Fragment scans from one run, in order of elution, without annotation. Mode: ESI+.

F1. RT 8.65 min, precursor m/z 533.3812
#Product m/z | Abund
533.386 | 100
296.261 | 24
280.260 | 21
531.363 | 20
163.150 | 8
517.417 | 8
531.303 | 8
282.279 | 8
117.089 | 8
177.170 | 8
281.265 | 8
191.129 | 7
105.088 | 7
91.054 | 7
262.252 | 7
268.222 | 7
233.149 | 6
175.127 | 6
461.433 | 6
175.075 | 6
475.282 | 6
396.366 | 5
207.106 | 5
263.155 | 5
273.264 | 5
325.270 | 5
410.344 | 5
121.034 | 5

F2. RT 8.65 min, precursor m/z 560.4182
#Product m/z | Abund
117.091 | 100
175.133 | 81
173.153 | 70
233.175 | 54
115.111 | 53
115.075 | 18
291.217 | 16
176.133 | 14
99.080 | 13
174.157 | 12
408.301 | 8
349.253 | 7
292.219 | 7
251.180 | 6
367.275 | 6
231.198 | 6
465.351 | 6
116.112 | 5
101.095 | 5
350.263 | 5
232.171 | 5
157.124 | 5
159.135 | 4
425.307 | 4
483.346 | 4
173.117 | 4
190.832 | 4
557.385 | 3

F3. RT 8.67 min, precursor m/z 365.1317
#Product m/z | Abund
365.133 | 100
125.096 | 13
251.174 | 8
190.120 | 7
149.134 | 6
151.110 | 6
303.722 | 5
363.212 | 5
277.145 | 5
349.195 | 5
363.172 | 4
348.225 | 4
303.289 | 4
321.296 | 4
163.151 | 4
181.011 | 4

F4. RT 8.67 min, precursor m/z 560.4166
#Product m/z | Abund
117.090 | 100
175.132 | 89
173.153 | 74
115.112 | 66
233.174 | 36
291.216 | 24
115.073 | 14
116.113 | 12
176.133 | 12
174.157 | 11
349.254 | 11
118.094 | 10
234.174 | 8
231.195 | 8
407.296 | 6
173.122 | 5
101.096 | 5
231.156 | 4
292.217 | 4
425.305 | 4
232.204 | 3
255.228 | 3
343.195 | 3
75.046 | 3
294.187 | 3
458.286 | 3
133.085 | 2
136.121 | 2

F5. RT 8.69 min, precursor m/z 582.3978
#Product m/z | Abund
582.395 | 100
115.113 | 15
173.150 | 13
580.427 | 8
243.171 | 8
117.086 | 7
231.190 | 7
385.253 | 6
175.131 | 5
389.246 | 5
372.250 | 5
580.601 | 4
209.136 | 4
101.092 | 4
563.525 | 4
545.365 | 4
330.244 | 4
579.453 | 4
571.905 | 4
371.171 | 3
280.263 | 3
503.340 | 3
233.173 | 3
286.214 | 3
534.851 | 3
214.154 | 3
272.195 | 3
159.131 | 3

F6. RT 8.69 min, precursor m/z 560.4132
#Product m/z | Abund
117.085 | 100
175.127 | 84
173.149 | 75
115.105 | 52
233.163 | 39
291.209 | 21
115.069 | 21
174.148 | 11
118.087 | 8
231.186 | 7
99.075 | 7
234.171 | 6
177.133 | 6
176.132 | 6
349.256 | 6
309.220 | 6
523.380 | 5
101.085 | 5
108.081 | 5
407.296 | 4
425.280 | 4
173.118 | 4
116.074 | 4
290.235 | 4
465.320 | 3
277.200 | 3
416.313 | 3
157.116 | 3

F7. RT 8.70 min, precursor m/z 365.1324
#Product m/z | Abund
365.128 | 100
183.089 | 13
87.041 | 11
185.033 | 10
263.120 | 10
317.180 | 10
305.070 | 10
279.212 | 9
173.158 | 9
123.079 | 8
277.180 | 7
97.066 | 7
363.136 | 6
321.306 | 5
193.074 | 5
303.304 | 4

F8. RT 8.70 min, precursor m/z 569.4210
#Product m/z | Abund
173.154 | 100
115.112 | 50
117.090 | 44
231.195 | 34
175.132 | 29
233.175 | 29
214.156 | 18
429.281 | 14
243.177 | 13
289.241 | 12
174.159 | 9
291.214 | 9
101.093 | 9
369.262 | 8
232.200 | 8
427.303 | 7
81.029 | 6
251.192 | 6
249.208 | 6
349.261 | 6
387.270 | 6
407.304 | 5
487.324 | 5
313.200 | 5
347.278 | 5
157.129 | 5
185.134 | 5
115.081 | 4

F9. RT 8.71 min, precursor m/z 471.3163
#Product m/z | Abund
155.125 | 100
143.063 | 89
121.094 | 87
412.356 | 85
81.072 | 74
135.104 | 74
229.129 | 67
195.120 | 65
253.132 | 64
200.126 | 62
161.106 | 59
379.255 | 58
137.090 | 57
261.130 | 53
190.161 | 49
143.102 | 46
213.155 | 43
425.359 | 42
455.386 | 40
227.103 | 37
285.196 | 37
453.375 | 37
468.554 | 36
222.138 | 27
139.153 | 24
117.080 | 18

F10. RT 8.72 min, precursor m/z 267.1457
#Product m/z | Abund
233.191 | 100
156.981 | 84
125.010 | 78
249.131 | 75
223.104 | 66

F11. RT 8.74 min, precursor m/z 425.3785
#Product m/z | Abund
425.382 | 100
177.176 | 27
95.082 | 27
203.179 | 25
187.146 | 23
198.195 | 21
183.096 | 21
311.262 | 20
409.385 | 20
170.153 | 19
294.094 | 19
407.366 | 19
410.409 | 19
295.157 | 18
161.136 | 18
107.090 | 18
190.175 | 18
189.136 | 17
177.158 | 17
409.344 | 17
149.143 | 17
271.275 | 16
236.215 | 16
215.184 | 15
411.216 | 15
229.226 | 15
380.250 | 14
269.211 | 14

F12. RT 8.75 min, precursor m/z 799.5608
#Product m/z | Abund
799.556 | 100
797.662 | 9
275.229 | 8
797.605 | 7
261.146 | 7
797.551 | 7
796.608 | 6
796.663 | 6
392.236 | 5
315.200 | 5
131.032 | 5
545.330 | 5
143.109 | 5
287.130 | 5
719.539 | 4
131.089 | 4
535.391 | 4
655.413 | 4
257.189 | 4
247.163 | 4
487.344 | 4
263.190 | 4
797.425 | 4
124.083 | 4
795.541 | 4
227.116 | 4
251.163 | 4
349.228 | 4

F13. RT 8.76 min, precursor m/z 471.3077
#Product m/z | Abund
471.312 | 100
431.393 | 4
211.204 | 4
208.165 | 3
198.147 | 3
230.154 | 3
270.279 | 3
427.421 | 3
469.239 | 3
241.052 | 3
361.278 | 3
469.105 | 3
109.068 | 3
161.131 | 3
391.195 | 3
148.085 | 2
124.118 | 2
469.381 | 2
278.239 | 2
247.162 | 2
141.072 | 2
468.412 | 2
155.146 | 2
213.170 | 2
419.324 | 2
452.435 | 2
286.129 | 2
429.313 | 1

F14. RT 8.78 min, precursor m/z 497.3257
#Product m/z | Abund
193.119 | 100
282.259 | 59
495.447 | 59
250.253 | 56
458.433 | 55
483.322 | 55
494.578 | 55
479.386 | 53
407.350 | 50
99.041 | 45
243.148 | 45
253.093 | 45
257.202 | 45
292.226 | 45
295.154 | 45
226.176 | 45
183.110 | 43
113.128 | 42
244.134 | 42
175.110 | 40
236.221 | 40
495.201 | 37
165.124 | 36
461.413 | 36
351.172 | 35
111.078 | 34
183.142 | 34
435.368 | 34

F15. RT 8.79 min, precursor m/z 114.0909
#Product m/z | Abund
114.094 | 100
112.681 | 21
114.022 | 15
114.047 | 7

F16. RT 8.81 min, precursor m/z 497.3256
#Product m/z | Abund
497.332 | 100
243.162 | 5
257.202 | 4
425.201 | 3
494.556 | 3
107.088 | 3
193.127 | 3
477.401 | 3
256.262 | 3
281.256 | 3
99.042 | 3
495.438 | 3
98.990 | 3
243.138 | 3
139.113 | 2
423.366 | 2
141.086 | 2
109.063 | 2
452.393 | 2
451.339 | 2
177.103 | 2
381.806 | 2
409.230 | 2
218.155 | 2
211.173 | 2
111.081 | 2
494.597 | 2
271.242 | 2

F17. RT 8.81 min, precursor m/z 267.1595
#Product m/z | Abund
267.156 | 100
222.140 | 17
249.170 | 12
157.101 | 12

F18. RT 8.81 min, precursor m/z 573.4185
#Product m/z | Abund
317.181 | 100
319.190 | 74
318.166 | 34
147.117 | 22
198.135 | 21
173.159 | 19
123.081 | 17
571.317 | 17
99.078 | 16
315.233 | 16
124.087 | 16
153.090 | 16
273.149 | 15
262.198 | 15
295.157 | 15
459.325 | 15
351.282 | 15
265.216 | 14
571.432 | 14
100.083 | 13
496.407 | 13
121.100 | 13
335.262 | 12
371.287 | 12
411.295 | 12
201.147 | 11
289.168 | 11
393.360 | 11

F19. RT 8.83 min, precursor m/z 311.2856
#Product m/z | Abund
265.251 | 100
247.243 | 85
247.276 | 60
185.179 | 51
293.201 | 50
154.161 | 43
229.132 | 42
135.118 | 42
119.081 | 41
270.304 | 40
99.077 | 39
151.131 | 38
275.228 | 38
159.110 | 35
183.143 | 34
97.108 | 33
197.075 | 33
237.145 | 33
185.143 | 33
111.079 | 32
270.269 | 31
115.053 | 31
138.089 | 31
163.115 | 31
266.248 | 31
181.163 | 30
109.097 | 29
209.175 | 28

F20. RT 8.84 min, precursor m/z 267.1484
#Product m/z | Abund
209.096 | 100
249.149 | 96
123.079 | 64
155.069 | 57
206.077 | 54
177.045 | 47
232.139 | 33
168.143 | 16

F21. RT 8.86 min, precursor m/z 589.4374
#Product m/z | Abund
117.088 | 100
173.153 | 100
115.111 | 91
175.132 | 86
233.174 | 54
291.217 | 24
349.261 | 16
231.194 | 15
118.094 | 12
407.301 | 10
174.155 | 9
176.136 | 7
234.179 | 7
115.074 | 5
289.236 | 5
292.221 | 5
159.136 | 5
251.187 | 5
101.100 | 4
587.429 | 4
425.318 | 4
309.231 | 4
215.163 | 4
523.379 | 4
408.300 | 4
289.199 | 4
541.395 | 3
582.421 | 3

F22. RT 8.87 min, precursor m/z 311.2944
#Product m/z | Abund
311.291 | 100
247.242 | 40
265.252 | 37
293.211 | 23
167.141 | 23
266.250 | 19
111.114 | 18
163.158 | 17
112.121 | 17
276.204 | 15
209.191 | 15
199.088 | 14
211.179 | 14
158.125 | 14
93.069 | 14
153.079 | 12
177.156 | 11
195.145 | 11
117.090 | 10
164.154 | 10
179.106 | 10
248.243 | 10
225.143 | 9
125.130 | 9
149.138 | 9
191.172 | 9
277.228 | 8
125.091 | 8

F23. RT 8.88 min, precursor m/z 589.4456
#Product m/z | Abund
173.160 | 100
175.139 | 91
117.094 | 91
115.115 | 61
233.182 | 57
291.226 | 28
231.204 | 18
115.079 | 14
349.274 | 14
234.185 | 12
174.157 | 8
173.128 | 8
118.098 | 8
101.099 | 7
176.145 | 7
292.234 | 6
116.116 | 6
407.312 | 5
157.133 | 5
133.090 | 5
310.246 | 4
350.271 | 4
191.136 | 4
426.303 | 4
99.083 | 4
425.315 | 4
367.290 | 4
573.457 | 4

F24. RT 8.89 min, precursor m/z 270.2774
#Product m/z | Abund
171.088 | 100
178.135 | 99
243.246 | 74
217.117 | 72
131.074 | 68
239.212 | 68
251.166 | 67
228.241 | 51
223.215 | 42
253.238 | 41
233.235 | 40
251.142 | 40
187.150 | 38
175.114 | 35

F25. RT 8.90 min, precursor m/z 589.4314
#Product m/z | Abund
117.092 | 100
173.156 | 89
175.132 | 80
233.175 | 73
115.113 | 58
291.216 | 22
349.262 | 16
116.115 | 14
101.098 | 10
174.161 | 9
115.076 | 9
231.202 | 9
176.136 | 8
99.080 | 7
407.295 | 6
234.180 | 6
118.091 | 6
159.134 | 5
142.943 | 5
587.431 | 4
177.145 | 4
189.147 | 4
465.364 | 3
309.239 | 3
158.125 | 3
209.133 | 3
257.255 | 3
524.376 | 3

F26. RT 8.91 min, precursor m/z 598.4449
#Product m/z | Abund
173.151 | 100
115.112 | 42
117.088 | 34
175.133 | 31
231.193 | 24
233.174 | 16
81.029 | 16
185.140 | 13
214.153 | 12
291.214 | 12
369.255 | 11
101.094 | 11
281.253 | 11
99.077 | 10
174.154 | 10
313.174 | 9
349.261 | 9
387.276 | 8
425.300 | 8
289.241 | 8
176.127 | 8
487.326 | 7
429.287 | 7
309.237 | 7
425.328 | 7
233.205 | 7
159.118 | 7
249.221 | 7

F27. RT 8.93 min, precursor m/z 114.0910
#Product m/z | Abund
114.092 | 100
114.056 | 14
113.074 | 10

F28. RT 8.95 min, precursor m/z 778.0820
#Product m/z | Abund
693.994 | 100
778.089 | 33
736.053 | 31
541.966 | 17
695.000 | 16
775.557 | 15
521.944 | 9
776.575 | 9
737.010 | 8
291.210 | 8
761.583 | 8
225.929 | 7
367.213 | 7
248.004 | 7
297.929 | 7
774.560 | 7
449.944 | 7
121.099 | 7
297.282 | 7
247.011 | 7
266.932 | 7
247.121 | 6
270.937 | 6
283.261 | 6
413.290 | 6
115.066 | 6
176.147 | 6
317.925 | 6

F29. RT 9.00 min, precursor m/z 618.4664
#Product m/z | Abund
117.090 | 100
115.111 | 80
175.131 | 63
173.152 | 56
233.171 | 28
291.216 | 15
349.254 | 9
115.074 | 9
231.191 | 9
174.157 | 8
116.116 | 8
99.081 | 7
176.138 | 7
101.095 | 7
407.291 | 6
231.163 | 5
159.141 | 4
465.329 | 4
157.122 | 4
175.095 | 4
234.190 | 4
231.217 | 3
523.377 | 3
118.095 | 3
116.080 | 3
309.233 | 3
292.211 | 3
97.102 | 3

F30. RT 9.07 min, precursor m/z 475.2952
#Product m/z | Abund
251.044 | 100
419.228 | 89
363.165 | 85
307.111 | 80
475.291 | 74
252.045 | 25
473.302 | 24
308.107 | 22
420.232 | 20
364.170 | 15
473.238 | 10
175.012 | 8
420.314 | 8
343.145 | 8
95.092 | 8
143.105 | 7
221.115 | 7
325.128 | 7
207.215 | 6
261.226 | 6
231.062 | 6
419.313 | 6
454.313 | 6
417.369 | 6
187.140 | 5
365.197 | 5
473.473 | 5
307.250 | 5

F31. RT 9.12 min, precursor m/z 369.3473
#Product m/z | Abund
369.352 | 100
125.052 | 38
151.117 | 29
221.149 | 28
355.068 | 27
207.177 | 23
101.058 | 22
233.232 | 21
148.128 | 19
339.073 | 18
163.107 | 16
189.155 | 16
267.005 | 15
145.109 | 13
180.178 | 13
175.147 | 11
110.096 | 10
85.022 | 8
367.011 | 7
351.363 | 7

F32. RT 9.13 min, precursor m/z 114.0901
#Product m/z | Abund
114.089 | 100
114.031 | 17

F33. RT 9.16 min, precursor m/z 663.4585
#Product m/z | Abund
663.462 | 100
495.277 | 42
551.334 | 26
383.144 | 22
552.335 | 18
439.216 | 18
607.404 | 17
496.271 | 17
327.086 | 17
363.262 | 12
608.391 | 11
227.206 | 11
409.301 | 10
440.204 | 10
115.073 | 9
429.099 | 9
297.276 | 8
251.053 | 7
283.254 | 6
609.410 | 6
167.107 | 6
661.538 | 6
181.122 | 6
277.184 | 6
306.177 | 6
281.202 | 6
117.096 | 6
552.388 | 5

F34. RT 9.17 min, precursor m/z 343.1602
#Product m/z | Abund
163.073 | 100
105.035 | 48
97.059 | 23
263.145 | 22
133.099 | 17
185.109 | 17
121.097 | 16
181.128 | 15
281.188 | 13
239.211 | 12
306.194 | 11

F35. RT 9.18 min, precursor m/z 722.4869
#Product m/z | Abund
663.463 | 100
495.267 | 79
551.326 | 49
439.199 | 47
664.457 | 46
607.394 | 44
383.141 | 30
327.080 | 22
496.277 | 20
608.398 | 18
440.212 | 15
552.329 | 14
131.036 | 6
663.544 | 5
609.404 | 5
175.137 | 5
115.079 | 5
292.297 | 4
251.051 | 4
283.203 | 4
163.153 | 4
325.208 | 4
363.160 | 4
401.324 | 4
129.073 | 4
252.046 | 4
335.248 | 4
323.293 | 3

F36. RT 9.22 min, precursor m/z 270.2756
#Product m/z | Abund
213.139 | 100
253.153 | 98
111.081 | 96
123.085 | 89
107.090 | 85
125.093 | 85
133.100 | 83
153.122 | 79
227.062 | 77
251.189 | 60
211.116 | 43
251.162 | 41
176.147 | 15

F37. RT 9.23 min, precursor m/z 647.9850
#Product m/z | Abund
173.154 | 100
115.112 | 97
117.090 | 97
175.133 | 77
233.175 | 63
291.217 | 22
115.074 | 18
174.155 | 12
176.134 | 12
231.193 | 11
407.298 | 9
349.255 | 8
101.096 | 8
118.093 | 8
234.182 | 7
116.116 | 6
292.221 | 5
159.136 | 4
523.387 | 4
350.265 | 4
173.113 | 4
465.342 | 4
425.309 | 4
177.139 | 3
157.123 | 3
309.223 | 3
367.272 | 3
231.155 | 3

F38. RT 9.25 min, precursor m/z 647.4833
#Product m/z | Abund
173.151 | 100
117.089 | 71
175.131 | 65
115.110 | 63
233.172 | 49
291.214 | 26
231.192 | 21
349.253 | 16
174.155 | 10
115.075 | 10
176.134 | 9
407.293 | 8
234.176 | 7
116.112 | 6
118.094 | 6
465.340 | 5
101.095 | 5
408.301 | 5
289.237 | 5
232.197 | 4
159.140 | 4
87.044 | 4
99.080 | 3
367.267 | 3
157.118 | 3
97.097 | 3
350.257 | 3
292.220 | 3

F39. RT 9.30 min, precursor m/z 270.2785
#Product m/z | Abund
270.276 | 100
251.160 | 34
228.236 | 31
251.196 | 28
123.080 | 27
97.064 | 25
179.099 | 22
252.204 | 22
237.214 | 21
233.147 | 17
227.111 | 15
209.098 | 14
217.202 | 11

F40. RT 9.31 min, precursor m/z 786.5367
#Product m/z | Abund
124.088 | 100
663.483 | 57
663.454 | 45
495.281 | 38
496.263 | 34
665.469 | 33
786.542 | 28
439.217 | 24
551.337 | 22
608.427 | 21
664.467 | 20
664.434 | 19
115.071 | 19
126.076 | 18
783.649 | 18
607.393 | 17
275.193 | 16
552.340 | 16
265.155 | 14
99.039 | 13
173.152 | 13
303.212 | 13
384.132 | 13
215.163 | 12
325.219 | 12
663.707 | 11
157.129 | 11
383.149 | 11

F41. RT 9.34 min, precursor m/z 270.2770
#Product m/z | Abund
101.065 | 100
195.106 | 89
93.066 | 87
127.072 | 83
251.085 | 77
228.036 | 71
186.184 | 69
211.107 | 68
251.153 | 68
212.129 | 61
229.050 | 61
137.054 | 60
209.166 | 45

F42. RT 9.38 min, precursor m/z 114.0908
#Product m/z | Abund
114.089 | 100
113.061 | 26

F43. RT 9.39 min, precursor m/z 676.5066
#Product m/z | Abund
117.090 | 100
173.153 | 89
175.133 | 88
115.111 | 66
233.175 | 39
231.195 | 30
291.218 | 20
115.074 | 16
349.261 | 13
407.297 | 11
174.157 | 10
234.177 | 7
176.136 | 7
116.113 | 7
118.096 | 6
367.268 | 6
101.094 | 4
159.137 | 4
465.339 | 4
251.184 | 4
177.142 | 3
99.083 | 3
157.122 | 3
408.308 | 3
116.078 | 3
292.226 | 3
232.197 | 3
289.239 | 3

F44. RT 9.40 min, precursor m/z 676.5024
#Product m/z | Abund
173.152 | 100
117.089 | 71
175.132 | 71
115.110 | 67
233.173 | 46
231.192 | 20
291.217 | 17
349.259 | 14
115.074 | 14
176.135 | 10
465.340 | 8
234.173 | 8
289.238 | 7
116.112 | 7
174.157 | 6
407.300 | 6
118.093 | 4
101.094 | 4
159.136 | 4
292.217 | 4
173.122 | 3
99.081 | 3
367.266 | 3
466.344 | 3
135.100 | 2
350.256 | 2

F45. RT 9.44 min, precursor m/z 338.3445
#Product m/z | Abund
338.341 | 100
212.205 | 28
181.052 | 18
163.109 | 17
237.154 | 13
336.255 | 13
181.129 | 12
205.056 | 10
247.125 | 10
285.192 | 9
322.198 | 8
193.106 | 7
280.154 | 7
95.084 | 6
184.115 | 4

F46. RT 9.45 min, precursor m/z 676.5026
#Product m/z | Abund
173.154 | 100
117.090 | 73
115.111 | 65
175.132 | 62
233.173 | 47
291.217 | 20
231.196 | 17
174.157 | 11
176.134 | 11
349.261 | 9
115.076 | 9
101.096 | 7
159.137 | 7
407.299 | 7
292.220 | 6
234.180 | 5
118.094 | 5
289.237 | 4
465.346 | 4
157.120 | 4
99.080 | 4
232.199 | 3
116.115 | 3
523.385 | 3
273.207 | 3
347.273 | 3
408.300 | 3
466.343 | 3

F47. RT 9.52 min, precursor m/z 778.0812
#Product m/z | Abund
693.987 | 100
778.081 | 49
561.971 | 18
694.997 | 17
736.031 | 16
283.258 | 10
117.095 | 10
449.952 | 10
389.939 | 9
175.133 | 9
297.271 | 9
323.308 | 8
562.983 | 8
317.944 | 8
429.960 | 8
252.126 | 6
292.296 | 6
460.251 | 6
320.241 | 6
203.125 | 6
253.216 | 6
267.014 | 6
157.122 | 6
245.935 | 5
433.966 | 5
581.987 | 5
737.061 | 5
243.932 | 5

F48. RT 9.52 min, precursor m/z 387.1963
#Product m/z | Abund
387.199 | 100
95.041 | 26
169.114 | 19
385.262 | 19
191.168 | 17
223.080 | 17
264.206 | 15
331.081 | 13
339.348 | 13
385.224 | 12
225.050 | 11
109.924 | 3

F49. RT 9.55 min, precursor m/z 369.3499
#Product m/z | Abund
369.348 | 100
161.131 | 22
209.147 | 17
107.087 | 13
217.196 | 11
137.089 | 11
367.306 | 11
249.191 | 11
285.261 | 11
325.332 | 10
367.140 | 10
259.242 | 9
332.221 | 9
355.072 | 9
209.082 | 9
245.226 | 9
281.049 | 9
203.072 | 9
284.292 | 9
275.235 | 8
357.194 | 7
215.178 | 7
273.257 | 7
285.009 | 5
355.219 | 4
244.223 | 3

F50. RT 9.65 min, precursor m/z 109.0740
#Product m/z | Abund
109.073 | 100
81.069 | 26

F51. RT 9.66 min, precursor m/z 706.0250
#Product m/z | Abund
173.153 | 100
175.133 | 67
117.090 | 59
233.175 | 46
115.111 | 43
231.194 | 23
291.217 | 20
174.155 | 15
349.255 | 12
115.074 | 10
101.095 | 9
234.178 | 9
407.300 | 8
116.114 | 5
99.080 | 4
118.094 | 4
159.135 | 4
289.238 | 4
523.381 | 4
135.104 | 3
231.161 | 3
87.045 | 3
174.121 | 3
350.268 | 3
309.226 | 3
292.219 | 3
191.162 | 3
241.219 | 3

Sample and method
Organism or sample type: Homo sapiens
MS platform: maXis
Preparation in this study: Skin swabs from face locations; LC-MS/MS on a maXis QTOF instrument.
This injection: material: facial skin swab; time: day 1, 4 hours after first use; treatment: Colgate facial cleanser
Study: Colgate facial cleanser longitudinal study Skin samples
